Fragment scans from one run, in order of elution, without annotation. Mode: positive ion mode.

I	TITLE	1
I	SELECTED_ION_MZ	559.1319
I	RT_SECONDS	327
# Product m/z;RelativeIntensity
80.9445;1
81.0688;1
197.0398;1
224.0672;2
225.0622;4
226.0552;1
256.2728;1
266.9976;2
268.9905;1
282.0483;2
287.0036;1
299.0760;1
301.0729;1
301.2119;1
355.0718;2
356.0776;2
357.0614;4
358.0635;2
369.2262;2
371.1042;1
372.1019;2
373.1022;6
374.0470;1
374.1068;2
375.1050;1
376.0881;1
411.3044;1
443.3618;1
457.2386;1
474.9529;1
475.2833;1
498.2805;1
519.2618;2
520.2532;1
557.3562;1
559.1315;100

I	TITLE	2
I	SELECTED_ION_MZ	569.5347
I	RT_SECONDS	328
# Product m/z;RelativeIntensity
101.0393;3
126.0241;2
139.9159;2
147.1213;3
203.1566;3
238.9511;2
244.2145;2
282.2833;3
284.3011;2
285.1462;3
285.2670;2
295.2749;2
296.2857;2
310.3102;2
314.3008;2
319.2415;2
328.3400;3
331.3075;3
343.1748;3
367.2813;3
388.9682;2
397.3091;2
402.3718;3
443.1861;3
494.1794;2
499.1797;2
551.5189;6
551.7988;5
552.5273;3
566.5778;5
567.2708;2
567.3102;2
567.3583;2
567.4039;2
567.5638;3
569.5328;100

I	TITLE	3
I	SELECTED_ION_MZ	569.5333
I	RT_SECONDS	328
# Product m/z;RelativeIntensity
90.0611;11
91.0179;9
159.0006;13
197.0820;9
216.8485;8
227.0530;12
245.0583;9
253.1319;16
268.1736;14
274.8614;8
281.3058;9
282.2726;8
282.3118;8
289.8598;9
296.9010;15
297.3322;10
300.3116;12
301.3230;11
309.3230;9
313.2893;11
317.2546;15
325.1629;8
329.8999;9
331.3040;11
391.2262;11
487.1390;11
524.8936;10
525.8293;8
533.8069;9
546.2392;8
552.8101;8
553.3990;8
566.6172;8
566.9595;10
567.3613;9
569.5367;100

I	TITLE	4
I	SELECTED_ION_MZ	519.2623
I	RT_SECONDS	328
# Product m/z;RelativeIntensity
136.0472;7
231.9440;9
237.1086;7
239.2027;5
251.0473;16
281.0464;5
285.1353;6
291.1104;5
299.0651;10
331.2960;6
342.7690;6
353.0917;7
359.0202;8
360.0333;6
361.7668;5
363.1629;8
364.1758;10
373.2886;6
405.2352;5
415.0477;6
430.2930;6
441.8055;7
461.3569;10
465.4377;7
475.1946;7
476.1921;5
483.7733;7
486.2556;5
492.8076;6
496.8316;6
503.2267;8
516.2182;7
516.3182;5
517.3648;7
517.4123;23
519.2624;100

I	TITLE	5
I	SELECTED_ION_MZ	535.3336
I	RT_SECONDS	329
# Product m/z;RelativeIntensity
95.0867;8
223.0614;7
229.0053;13
251.0454;29
256.2685;8
298.0292;9
299.3133;8
307.1141;9
308.1182;7
332.1829;8
351.9945;9
355.0684;11
359.0335;7
363.1707;83
364.1755;33
371.1020;17
372.1104;15
374.0710;7
419.2336;21
420.2456;14
421.2434;11
441.2172;22
446.1795;8
475.0026;6
475.2944;67
475.3570;7
476.3072;19
476.9244;7
479.2344;7
480.2062;8
497.2783;100
498.2603;11
515.4051;8
532.5786;12
533.3417;7
533.4582;7

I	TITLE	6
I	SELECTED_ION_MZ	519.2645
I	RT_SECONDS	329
# Product m/z;RelativeIntensity
140.0692;5
196.8611;6
238.9678;8
246.9880;5
250.9643;5
259.8426;7
260.9070;6
307.1068;13
308.1286;4
331.3037;5
351.2104;5
363.1675;15
367.8219;6
368.8015;7
381.1859;7
386.2321;7
397.2058;5
406.3214;4
421.3460;7
438.3538;5
453.2184;7
463.2788;13
475.2035;8
475.3914;8
481.3033;4
497.7843;5
504.2530;6
507.9651;11
516.2739;5
516.3677;4
517.2181;8
517.3890;12
519.2614;100

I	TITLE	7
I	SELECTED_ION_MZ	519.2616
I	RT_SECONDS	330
# Product m/z;RelativeIntensity
127.0951;5
137.0115;7
214.1139;7
228.9242;6
270.3122;15
307.1171;7
345.2719;9
363.1725;13
367.2758;8
388.2361;5
389.8739;9
395.1761;4
397.8161;10
405.2739;4
419.2405;4
419.3037;5
420.2515;7
439.8475;5
447.7083;5
463.2730;5
466.2317;5
474.3584;7
475.1917;5
490.4182;4
494.2194;6
501.3282;5
510.9593;6
516.2610;4
517.3514;5
517.3843;13
517.4332;4
519.2592;100

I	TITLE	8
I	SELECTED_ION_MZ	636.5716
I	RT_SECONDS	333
# Product m/z;RelativeIntensity
82.9453;4
196.8613;10
204.0006;4
254.1645;8
265.3103;6
283.2621;35
305.1386;7
305.2481;37
306.2783;100
309.2827;19
311.2947;40
312.2984;7
353.2680;8
353.3040;10
353.3391;5
354.2733;7
387.2391;6
444.3323;7
485.2567;7
519.2459;13
525.4489;4
546.4183;6
548.1445;6
553.1735;6
579.2499;6
594.9779;6
599.5054;8
615.4693;6
619.4042;6
632.6880;6
633.1486;9
633.3480;5
633.4724;8
633.5680;12
634.0869;6
634.3541;5

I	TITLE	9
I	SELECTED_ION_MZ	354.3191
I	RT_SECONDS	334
# Product m/z;RelativeIntensity
74.9964;4
77.0039;11
79.9895;3
86.1024;3
89.0407;6
95.0154;4
99.0607;5
101.0415;6
111.1129;5
115.0574;3
115.0990;3
117.0690;3
121.0676;5
122.0744;4
123.1183;3
125.1319;4
127.0925;8
127.1482;4
131.0901;8
132.0902;6
133.0838;5
147.0855;7
149.1005;4
155.1301;5
163.1211;5
233.1949;4
253.2884;3
295.2867;5
313.2922;38
314.2989;11
331.3047;100
332.3080;11
333.3047;12
349.3179;13
351.2598;4
354.3186;45

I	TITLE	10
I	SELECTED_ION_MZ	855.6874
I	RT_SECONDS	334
# Product m/z;RelativeIntensity
291.2117;3
381.2981;100
382.3036;20
383.3061;4
497.3812;24
498.3826;11
499.3815;5
524.4165;3
647.6919;4
852.5988;3
852.6853;4

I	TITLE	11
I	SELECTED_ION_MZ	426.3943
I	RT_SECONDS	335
# Product m/z;RelativeIntensity
95.0494;7
141.0714;6
166.1171;8
171.0056;3
184.1266;5
188.9426;4
195.0618;4
196.9900;6
287.1987;5
350.7943;3
385.2065;4
385.2446;12
391.3230;4
392.3274;4
408.3209;4
408.3570;4
408.3930;37
409.3856;8
410.2760;5
411.0392;4
412.3913;5
424.3242;100
426.3950;12

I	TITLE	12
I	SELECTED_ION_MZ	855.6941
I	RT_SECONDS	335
# Product m/z;RelativeIntensity
163.0708;4
166.1223;5
186.1297;5
266.2138;6
314.2866;3
367.1775;3
381.2990;100
382.3050;24
383.2931;5
384.3387;6
386.2326;3
437.1942;4
497.3793;31
498.2802;3
498.3899;23
499.3909;6
523.1908;4
524.4248;10
526.4013;4
526.9074;5
528.3704;5
543.2817;3
565.3109;6
582.3730;3
591.5303;5
684.9854;4
785.9468;3
795.4690;3
832.5020;3
836.4984;4
851.5486;4
852.5515;4
853.7206;6

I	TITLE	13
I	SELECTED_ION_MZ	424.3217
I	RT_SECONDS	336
# Product m/z;RelativeIntensity
99.1150;8
167.1323;8
176.0648;7
201.1682;5
295.1135;7
329.2778;6
341.9651;7
383.2953;6
385.2355;17
386.2348;6
394.1209;5
408.3832;10
415.2386;4
422.2421;6
424.3217;100

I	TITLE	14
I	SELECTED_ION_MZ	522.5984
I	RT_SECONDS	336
# Product m/z;RelativeIntensity
118.9993;5
136.0475;7
165.9235;4
180.9837;6
209.8531;5
241.1279;8
252.9463;5
267.0104;6
267.1413;4
270.3161;5
283.0137;4
295.2841;5
311.2790;6
328.9699;4
366.7675;5
377.7731;7
400.0737;6
445.3652;4
455.3384;5
464.3043;5
467.3859;5
477.8257;5
484.3354;5
485.3690;4
505.3202;4
507.4095;25
510.3933;7
510.7594;4
514.9265;5
515.8691;4
519.3924;4
520.2636;7
520.5809;17
520.9659;4
522.5975;100

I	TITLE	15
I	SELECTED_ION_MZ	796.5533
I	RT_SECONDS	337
# Product m/z;RelativeIntensity
80.9445;6
138.9076;11
171.1053;9
177.1099;9
217.9211;7
241.9837;8
257.9938;6
316.1114;5
325.8211;8
353.2890;11
381.2612;6
390.2545;6
462.3639;9
463.2812;7
463.3667;5
466.7109;7
469.2795;5
469.3233;6
476.4492;5
486.1884;5
494.5566;5
505.1689;6
512.2472;6
520.6292;8
527.3198;9
576.0043;5
634.9727;7
653.8300;5
657.6133;6
660.5399;7
676.0759;5
709.9085;6
793.4208;6
793.5499;11
794.6843;8
796.5532;100

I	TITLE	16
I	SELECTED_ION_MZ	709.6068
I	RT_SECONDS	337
# Product m/z;RelativeIntensity
166.1227;11
205.0586;13
240.9685;10
283.0140;10
293.0132;10
306.0247;12
331.3021;37
332.3024;14
350.1337;11
353.2860;69
354.2817;23
355.2953;15
369.2747;10
381.2998;94
382.2905;17
385.0228;16
402.2482;10
404.2153;10
439.3330;13
475.1931;10
513.9046;11
522.2991;12
524.4167;42
524.9063;28
525.4164;39
525.8979;12
526.2471;11
526.4154;11
526.9005;10
529.7773;11
666.5765;17
691.5936;44
692.5944;15
706.5172;22
707.1664;31
709.6118;100

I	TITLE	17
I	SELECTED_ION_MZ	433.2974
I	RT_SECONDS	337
# Product m/z;RelativeIntensity
82.9430;7
164.9901;10
173.1194;8
179.0047;7
181.0015;5
192.9883;9
194.9959;13
196.9745;21
197.0080;6
198.0224;7
198.9889;7
210.9943;6
211.9933;7
213.0035;11
229.0052;10
235.1918;9
236.0175;6
247.0184;8
249.0792;15
267.0916;15
281.1055;5
282.0544;6
283.0861;7
299.0923;10
317.0920;6
333.1816;8
351.1851;6
376.2693;8
387.2587;7
390.1481;9
392.1810;6
408.2914;5
413.2804;5
431.2116;6
431.4396;6
433.2985;100

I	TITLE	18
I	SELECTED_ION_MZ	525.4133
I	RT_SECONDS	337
# Product m/z;RelativeIntensity
77.0030;17
121.0597;6
122.9272;6
176.9958;6
191.0058;7
242.8451;7
251.1375;6
252.9863;6
265.1542;7
269.1118;8
271.1336;8
277.2172;7
297.0994;8
313.2662;6
313.2979;6
331.3018;13
331.6503;7
332.3123;12
333.2988;8
349.3220;10
376.2812;8
378.2642;6
378.7895;9
388.2325;11
391.2760;7
443.7960;7
478.1409;7
507.4178;35
508.4097;8
509.3916;17
509.4368;8
522.5979;100
522.6724;8
522.9054;8
523.4088;8
523.5967;37

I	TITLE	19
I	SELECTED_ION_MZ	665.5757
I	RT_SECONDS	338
# Product m/z;RelativeIntensity
120.9883;5
137.0095;12
171.0157;6
194.9922;5
281.1031;12
283.2646;15
284.2653;5
302.0407;5
311.2939;20
336.3029;6
339.2303;7
359.0274;5
373.2922;16
374.2893;10
385.2360;9
391.3062;39
392.3086;11
393.3145;10
407.2854;7
415.2170;6
427.2138;5
476.9724;5
491.1669;5
507.4187;28
562.1478;5
567.3702;8
623.0831;5
643.5895;46
644.5912;9
645.5682;9
645.6048;11
662.4861;21
662.6023;9
663.3632;5
663.4425;14
665.5677;100

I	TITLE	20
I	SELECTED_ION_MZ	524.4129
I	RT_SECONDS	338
# Product m/z;RelativeIntensity
77.0051;6
123.0424;3
143.0252;4
149.1022;5
155.0008;5
193.0492;4
221.1180;3
251.1362;6
267.0135;6
268.9041;4
293.0994;4
319.1339;4
321.2275;4
331.2992;3
367.2705;4
383.3334;5
388.2271;4
460.8326;4
463.2993;6
466.2131;5
478.2216;4
481.2804;4
493.2711;5
507.4240;33
508.4221;4
510.3914;4
519.1327;4
521.3517;4
522.3367;5
522.5955;100

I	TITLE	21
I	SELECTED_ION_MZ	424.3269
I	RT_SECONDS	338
# Product m/z;RelativeIntensity
138.0123;6
163.1120;4
184.1428;6
184.9507;5
263.2311;4
288.0840;5
339.0626;3
364.7632;8
381.1089;6
382.3327;6
385.2359;26
386.2384;5
388.7943;3
408.3868;3
424.3216;100

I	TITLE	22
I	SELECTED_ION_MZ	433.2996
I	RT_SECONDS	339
# Product m/z;RelativeIntensity
83.0871;5
99.0569;6
149.0737;9
163.9664;5
165.9884;6
174.0249;8
180.9848;10
182.8948;5
194.9952;8
195.9934;8
197.0107;9
198.0130;6
198.9892;6
210.9892;15
213.0062;9
225.1442;6
228.9990;6
250.0813;8
266.7818;7
268.0851;6
269.0867;7
281.0445;6
281.1040;7
283.0859;16
297.1026;5
301.0970;6
326.3780;7
333.1622;6
400.8006;7
413.2778;13
416.2854;7
430.2747;6
431.1894;5
431.2765;17
431.3372;8
433.2973;100

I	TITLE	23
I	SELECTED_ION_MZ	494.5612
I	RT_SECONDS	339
# Product m/z;RelativeIntensity
111.0758;1
135.0229;2
140.0718;1
149.0946;2
156.0108;1
171.0198;3
181.0801;2
184.9491;2
197.0841;2
198.9913;2
217.0092;1
241.1124;2
256.0690;1
257.2987;2
284.8966;2
311.1449;2
320.8030;2
327.2566;1
381.3001;2
381.3282;2
387.9953;1
399.7944;2
409.3268;2
420.1880;2
431.3804;1
435.3522;2
436.1671;2
441.8084;2
448.9940;2
462.8019;1
475.3930;2
477.3086;3
477.8406;3
491.3210;1
492.5531;2
494.5665;100

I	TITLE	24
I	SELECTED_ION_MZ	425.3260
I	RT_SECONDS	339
# Product m/z;RelativeIntensity
83.0583;10
128.0628;12
184.8874;9
189.1337;12
193.0843;10
276.1743;16
295.1062;10
300.2124;13
331.1598;9
363.1425;12
365.2621;12
381.3257;8
385.1164;15
385.2405;18
391.2760;6
397.2314;10
405.2690;10
408.2928;9
408.3791;14
409.3357;16
416.9498;8
419.0723;7
420.3985;10
423.2057;16
423.2836;14
425.3303;100

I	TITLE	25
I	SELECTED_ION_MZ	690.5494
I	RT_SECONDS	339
# Product m/z;RelativeIntensity
174.9754;21
234.0620;19
237.1067;24
252.9836;18
269.9988;20
311.2939;21
314.3030;22
324.8445;21
331.3092;28
332.3029;20
333.3012;31
355.2860;74
356.2972;44
359.2951;19
366.7679;28
367.2714;39
377.2722;19
378.2673;26
385.2377;26
414.7940;19
438.3070;23
448.2945;21
451.2571;20
523.4078;99
523.9153;44
524.4102;68
525.4122;35
525.9165;22
526.9005;22
527.4221;21
533.9064;19
551.4818;31
673.4561;19
675.5704;28
675.6072;100
687.4746;55

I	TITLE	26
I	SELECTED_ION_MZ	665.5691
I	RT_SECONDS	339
# Product m/z;RelativeIntensity
122.0132;3
123.0163;2
137.0093;4
139.1033;3
153.0031;3
259.2103;2
271.0536;3
283.2679;5
309.2747;2
311.2885;3
312.2956;3
339.1733;3
379.1269;2
381.2947;4
383.6972;2
390.2861;3
391.3085;11
392.3010;3
400.7169;3
439.2000;2
485.2282;2
507.4175;9
508.4222;4
508.6575;2
550.3086;2
553.1933;3
609.0461;2
643.5874;53
644.5908;14
645.5968;6
651.5287;2
662.4944;4
662.5766;3
662.6808;3
663.4382;6
665.5696;100

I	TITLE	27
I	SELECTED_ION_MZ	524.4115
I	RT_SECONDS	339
# Product m/z;RelativeIntensity
136.0605;4
174.1293;4
184.9787;4
196.0365;3
211.0790;3
270.3248;3
281.0239;4
282.9915;3
296.2277;3
302.1496;4
306.1953;3
308.8154;4
313.2946;4
349.3344;4
354.3151;4
367.7774;3
388.7717;4
390.1967;3
394.2812;3
410.4796;3
445.3389;3
507.4208;23
507.7755;3
518.0456;3
521.2369;3
521.5780;7
522.2443;4
522.5959;100
524.4099;6

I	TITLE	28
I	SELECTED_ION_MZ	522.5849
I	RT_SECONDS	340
# Product m/z;RelativeIntensity
109.0986;25
155.9807;18
171.0172;20
179.1047;19
193.9312;22
210.1189;25
222.9126;20
227.0540;17
262.9572;17
265.1438;19
267.0036;19
270.3163;33
271.1235;26
284.3312;64
309.1766;27
331.3077;58
332.3107;51
334.2311;28
337.2982;21
369.8045;47
377.2775;34
377.7778;26
379.2184;28
439.3206;19
441.8159;17
482.2880;22
484.2426;19
487.4033;18
495.8280;23
504.1985;20
507.4122;88
510.4079;34
517.3251;38
519.2740;33
519.4101;19
520.5885;100

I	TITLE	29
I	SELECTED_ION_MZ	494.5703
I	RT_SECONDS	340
# Product m/z;RelativeIntensity
150.0604;1
209.1227;2
219.0995;2
223.1132;2
268.7874;1
272.9126;1
282.1373;1
287.8059;1
290.9219;2
311.1516;2
337.3350;1
359.2061;2
360.1794;1
381.3058;4
385.4204;2
399.7892;2
420.2323;1
425.0691;1
441.8027;5
442.7976;3
447.2729;2
451.4255;3
474.3791;1
475.3039;1
475.4067;2
476.4140;2
477.3616;2
484.2299;2
492.3649;2
492.5564;1
494.5657;100

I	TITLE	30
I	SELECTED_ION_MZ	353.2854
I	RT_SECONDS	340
# Product m/z;RelativeIntensity
75.0227;6
77.0041;16
93.0345;3
95.0176;6
97.1004;3
103.0465;2
112.0640;2
117.0737;10
118.0750;3
127.0986;3
129.0674;3
131.0901;8
141.1164;2
146.1045;3
147.0874;14
149.0971;4
152.1494;3
160.1169;2
169.1403;5
185.0646;2
197.2215;2
203.1816;2
209.0789;2
253.2595;2
295.2842;8
305.1719;3
313.2939;40
314.2983;5
315.3100;3
331.3015;73
332.3074;26
349.3152;9
353.2838;100

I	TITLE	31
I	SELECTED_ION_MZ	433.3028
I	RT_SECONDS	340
# Product m/z;RelativeIntensity
80.9457;8
107.9719;9
153.0047;7
153.9998;9
164.9897;8
178.9627;10
178.9986;8
179.9995;8
181.9786;9
182.9906;10
191.1816;9
194.9970;7
197.0143;18
198.0099;8
210.9906;37
213.0049;8
229.0035;18
246.9129;11
261.1497;8
263.0986;10
267.0958;17
269.0944;10
281.0738;10
345.1508;8
362.1410;9
365.2049;8
379.7701;11
386.3510;8
390.1605;9
411.2974;7
413.2905;8
413.3180;8
418.6933;7
430.3705;8
431.3530;8
433.3003;100

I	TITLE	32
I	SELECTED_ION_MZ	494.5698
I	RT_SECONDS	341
# Product m/z;RelativeIntensity
121.0124;5
137.0543;2
179.1050;2
216.9845;2
268.8691;2
277.8081;3
280.3194;2
283.7823;1
297.7958;2
341.1103;2
346.0953;4
369.7970;2
391.3102;2
402.2371;1
419.2065;3
426.8058;2
433.3383;4
434.2547;2
435.2609;2
441.8211;2
443.8120;2
453.7572;2
455.3240;2
458.7259;2
459.7922;2
461.3369;2
461.8182;3
471.2152;2
475.3805;1
476.3989;2
477.2713;2
477.8448;2
479.8583;2
491.3841;2
492.3402;2
494.5677;100

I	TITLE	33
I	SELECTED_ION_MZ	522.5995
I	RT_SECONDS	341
# Product m/z;RelativeIntensity
167.0430;3
195.0656;3
207.0454;3
208.9202;3
223.1096;2
223.8962;3
227.9619;2
235.0723;3
240.2388;2
248.9874;2
251.1307;3
255.9816;3
257.1195;3
266.9968;4
278.1590;3
293.1326;3
296.3318;3
303.1834;3
331.3004;8
359.4316;3
366.7648;3
367.2040;2
368.3006;3
368.7719;3
388.2339;3
403.7918;3
433.4018;3
439.3108;3
477.4076;3
507.4169;11
508.4261;6
509.4012;3
519.4059;3
520.4258;6
520.5821;5
522.5997;100

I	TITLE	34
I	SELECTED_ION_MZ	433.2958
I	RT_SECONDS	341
# Product m/z;RelativeIntensity
122.9837;6
164.9807;6
172.1032;10
179.0040;42
180.0061;16
180.9795;20
182.9794;9
194.9960;9
198.9886;10
210.9920;15
213.0073;28
230.9831;8
231.0232;13
249.0809;15
250.0898;7
263.0896;6
267.0924;13
281.1112;17
283.0928;6
285.7759;6
301.1125;6
302.0993;9
326.0160;10
334.1743;11
351.1886;13
375.1282;10
403.3403;10
411.2903;7
413.2787;13
415.2648;7
419.1575;7
431.2367;8
431.2775;30
431.3307;9
431.3638;9
433.2938;100

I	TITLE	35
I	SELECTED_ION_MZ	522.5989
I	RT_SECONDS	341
# Product m/z;RelativeIntensity
133.0874;5
152.0692;5
156.1106;5
166.0901;6
198.0641;3
218.9105;4
227.8774;5
252.2664;4
271.1298;7
278.0804;5
279.2226;3
281.0434;3
297.2820;3
313.2599;3
321.1334;6
331.3128;11
366.7651;3
369.2502;6
377.2785;5
378.2922;6
381.3235;7
390.3367;5
419.3726;3
463.2136;4
465.4179;4
485.1265;3
488.2100;4
495.8415;5
506.4861;7
507.1247;6
507.4127;14
509.3512;8
519.4508;4
520.5743;16
520.9694;4
522.5989;100

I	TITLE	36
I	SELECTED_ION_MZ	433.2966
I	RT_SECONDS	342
# Product m/z;RelativeIntensity
149.0432;5
156.0713;8
164.9830;13
178.9998;10
180.9762;15
181.0026;11
183.9947;7
184.8930;5
194.9975;10
196.9789;11
197.0102;25
199.0017;4
207.0986;7
210.9862;6
214.0040;4
214.9921;6
217.0125;8
229.0026;17
230.9802;7
231.8860;4
267.0880;15
268.0963;5
279.1041;6
282.1100;7
283.0833;9
303.1278;5
313.2907;4
315.1107;7
371.1721;6
393.2978;6
394.1533;4
408.2971;6
419.3740;4
431.2874;5
431.4295;5
433.2970;100

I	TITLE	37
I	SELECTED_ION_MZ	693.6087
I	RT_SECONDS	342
# Product m/z;RelativeIntensity
131.0827;5
156.0155;6
173.0281;7
264.0026;5
267.0042;5
267.1962;6
331.3100;14
349.6820;8
365.2442;5
368.0598;5
368.2678;6
369.2656;13
377.2478;7
378.2710;7
379.2804;5
433.2116;8
439.7215;5
525.4101;21
525.9226;5
526.3500;6
526.4130;21
526.9095;7
531.3561;7
533.9320;6
549.4846;9
584.8060;5
639.5269;5
651.0076;9
671.6263;5
672.6107;5
675.5884;6
676.5973;6
679.5988;7
690.3356;7
691.4113;5
693.6160;100

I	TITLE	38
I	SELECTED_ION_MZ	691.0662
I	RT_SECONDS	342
# Product m/z;RelativeIntensity
129.0708;19
217.0032;22
253.0018;20
267.0029;25
291.2228;20
296.1234;23
313.2843;24
331.3054;87
332.3074;29
350.3177;20
357.2912;27
366.7662;34
368.2687;23
376.7731;21
388.2314;24
389.2338;23
391.2383;28
397.2253;20
522.9119;31
523.9082;38
524.4146;82
524.8075;26
524.9146;100
525.4184;47
525.9070;22
526.4097;33
526.8968;23
527.8682;20
549.4513;26
549.4877;63
608.1320;22
652.4534;21
670.3529;22
675.6064;22
688.4796;54
689.4993;28

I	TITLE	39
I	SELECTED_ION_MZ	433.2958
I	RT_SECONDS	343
# Product m/z;RelativeIntensity
103.0496;7
107.9651;6
133.9750;5
138.9877;7
162.9300;5
164.9839;6
179.0025;16
180.0058;6
181.9839;12
182.9730;7
194.9966;12
195.9933;5
197.0133;19
198.0117;17
210.9944;9
213.0092;19
214.9824;10
229.0053;8
256.8146;9
263.0043;6
263.0984;10
268.2998;7
279.0922;11
281.1176;6
283.0898;8
285.2558;5
297.1008;7
299.1028;8
319.0912;6
349.2090;5
352.1824;6
377.9520;6
415.2825;5
431.1827;11
431.3237;8
433.2981;100

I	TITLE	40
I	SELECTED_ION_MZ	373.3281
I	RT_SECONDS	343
# Product m/z;RelativeIntensity
95.0161;9
131.0873;5
158.1105;5
268.9726;7
282.0544;4
285.2689;4
299.0860;12
313.2755;6
320.3123;6
330.3253;5
331.3025;27
332.2995;3
354.0137;6
355.3130;17
357.0564;6
371.3150;4
373.3257;100

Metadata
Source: Homo sapiens
Instrument: maXis
Run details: run type: standard
Data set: DrugMetabolism
Tags: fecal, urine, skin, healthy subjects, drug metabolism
